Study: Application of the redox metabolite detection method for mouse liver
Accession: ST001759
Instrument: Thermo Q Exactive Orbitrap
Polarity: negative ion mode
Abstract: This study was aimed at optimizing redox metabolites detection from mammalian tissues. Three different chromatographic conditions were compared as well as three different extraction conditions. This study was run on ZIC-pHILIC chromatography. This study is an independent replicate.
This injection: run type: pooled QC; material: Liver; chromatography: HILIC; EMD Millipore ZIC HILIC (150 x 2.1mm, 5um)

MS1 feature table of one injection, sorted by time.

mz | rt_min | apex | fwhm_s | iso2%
110.025 | 8.90 | 1.2e5 | 64 | -
90.028 | 8.90 | 1.1e5 | 37 | -
122.025 | 8.90 | 8.6e4 | 15 | -
520.036 | 8.90 | 7.8e4 | 6 | -
226.049 | 8.90 | 7.4e4 | 3 | -
162.958 | 8.90 | 7.3e4 | 18 | -
394.992 | 8.90 | 6.7e4 | 6 | -
539.025 | 8.90 | 6.2e4 | 6 | -
310.126 | 8.90 | 6.0e4 | 15 | -
603.084 | 8.90 | 5.3e4 | 10 | -
469.018 | 8.90 | 5.1e4 | 4 | -
393.013 | 8.90 | 4.8e4 | 4 | -
259.978 | 8.90 | 4.4e4 | 6 | -
131.035 | 8.93 | 3.4e5 | 27 | -
130.051 | 8.93 | 1.4e5 | 19 | -
130.062 | 8.93 | 1.2e5 | 18 | -
267.233 | 8.93 | 5.9e4 | 4 | -
321.014 | 8.93 | 5.8e4 | 7 | -
328.117 | 8.93 | 5.7e4 | 12 | -
241.145 | 8.93 | 5.1e4 | 4 | -
398.967 | 8.93 | 4.8e4 | 6 | -
365.037 | 8.95 | 2.5e5 | 15 | -
228.081 | 8.95 | 1.5e5 | 7 | -
86.001 | 8.95 | 1.3e5 | 6 | -
403.094 | 8.95 | 6.3e4 | 4 | -
253.002 | 8.98 | 2.5e5 | 13 | -
256.096 | 8.98 | 2.4e5 | 11 | -
197.022 | 8.98 | 2.0e5 | 10 | -
117.008 | 8.98 | 1.7e5 | 15 | -
501.217 | 8.98 | 1.4e5 | 16 | -
260.992 | 8.98 | 1.4e5 | 4 | -
519.980 | 8.98 | 1.3e5 | 4 | -
375.004 | 8.98 | 9.3e4 | 4 | -
242.080 | 8.98 | 9.3e4 | 13 | -
473.185 | 8.98 | 8.0e4 | 4 | -
436.160 | 8.98 | 7.4e4 | 4 | -
374.054 | 8.98 | 7.0e4 | 6 | -
515.232 | 8.98 | 6.9e4 | 16 | -
278.002 | 8.98 | 6.8e4 | 4 | -
234.991 | 8.98 | 6.4e4 | 4 | -
357.027 | 8.98 | 6.2e4 | 7 | -
337.995 | 8.98 | 6.1e4 | 6 | -
354.065 | 8.98 | 6.1e4 | 4 | -
298.048 | 8.98 | 5.8e4 | 4 | -
381.111 | 9.00 | 3.3e5 | 12 | -
385.063 | 9.00 | 3.1e5 | 35 | -
201.021 | 9.00 | 2.5e5 | 27 | -
73.029 | 9.00 | 2.1e5 | 37 | -
441.180 | 9.00 | 1.8e5 | 8 | -
721.103 | 9.00 | 1.7e5 | 16 | -
259.985 | 9.00 | 1.5e5 | 6 | -
393.049 | 9.00 | 1.4e5 | 27 | -
487.201 | 9.00 | 1.3e5 | 15 | -
473.066 | 9.00 | 1.2e5 | 13 | -
376.041 | 9.00 | 1.2e5 | 11 | -
544.069 | 9.00 | 1.1e5 | 17 | -
276.987 | 9.00 | 8.5e4 | 4 | -
469.211 | 9.00 | 7.5e4 | 4 | -
389.014 | 9.00 | 7.2e4 | 4 | -
326.188 | 9.00 | 7.1e4 | 7 | -
488.204 | 9.00 | 7.1e4 | 4 | -
316.035 | 9.00 | 6.8e4 | 4 | -
424.033 | 9.00 | 6.3e4 | 4 | -
618.070 | 9.00 | 5.9e4 | 13 | -
526.119 | 9.02 | 3.9e4 | 10 | -
95.014 | 9.02 | 3.4e5 | 34 | -
693.123 | 9.02 | 2.9e5 | 9 | -
114.028 | 9.02 | 2.5e5 | 27 | -
125.024 | 9.02 | 1.8e5 | 38 | -
75.009 | 9.02 | 1.8e5 | 24 | -
350.049 | 9.02 | 1.7e5 | 14 | -
304.071 | 9.02 | 1.6e5 | 18 | -
363.040 | 9.02 | 1.5e5 | 17 | -
368.038 | 9.02 | 1.1e5 | 6 | -
239.060 | 9.02 | 9.6e4 | 4 | -
309.174 | 9.02 | 9.0e4 | 4 | -
473.076 | 9.02 | 7.8e4 | 4 | -
557.143 | 9.04 | 8.9e4 | 12 | -
608.161 | 9.04 | 3.4e4 | 15 | -
346.074 | 9.04 | 3.3e4 | 16 | -
86.001 | 9.05 | 1.8e5 | 13 | -
493.053 | 9.05 | 1.7e5 | 16 | -
678.139 | 9.05 | 1.5e5 | 15 | -
130.023 | 9.05 | 1.1e5 | 7 | -
78.959 | 9.05 | 1.1e5 | 6 | -
521.080 | 9.05 | 8.5e4 | 4 | -
506.125 | 9.05 | 7.3e4 | 7 | -
404.113 | 9.05 | 6.9e4 | 7 | -
249.149 | 9.05 | 6.6e4 | 4 | -
411.984 | 9.05 | 6.5e4 | 4 | -
383.047 | 9.05 | 6.4e4 | 6 | -
371.067 | 9.05 | 5.5e4 | 4 | -
187.008 | 9.07 | 2.7e5 | 16 | -
211.001 | 9.07 | 2.6e5 | 12 | -
83.014 | 9.07 | 2.5e5 | 18 | -
261.150 | 9.07 | 1.3e5 | 4 | -
354.065 | 9.07 | 8.1e4 | 4 | -
353.096 | 9.09 | 1.6e5 | 13 | -
197.007 | 9.10 | 3.2e5 | 24 | -
169.992 | 9.10 | 3.1e5 | 6 | -
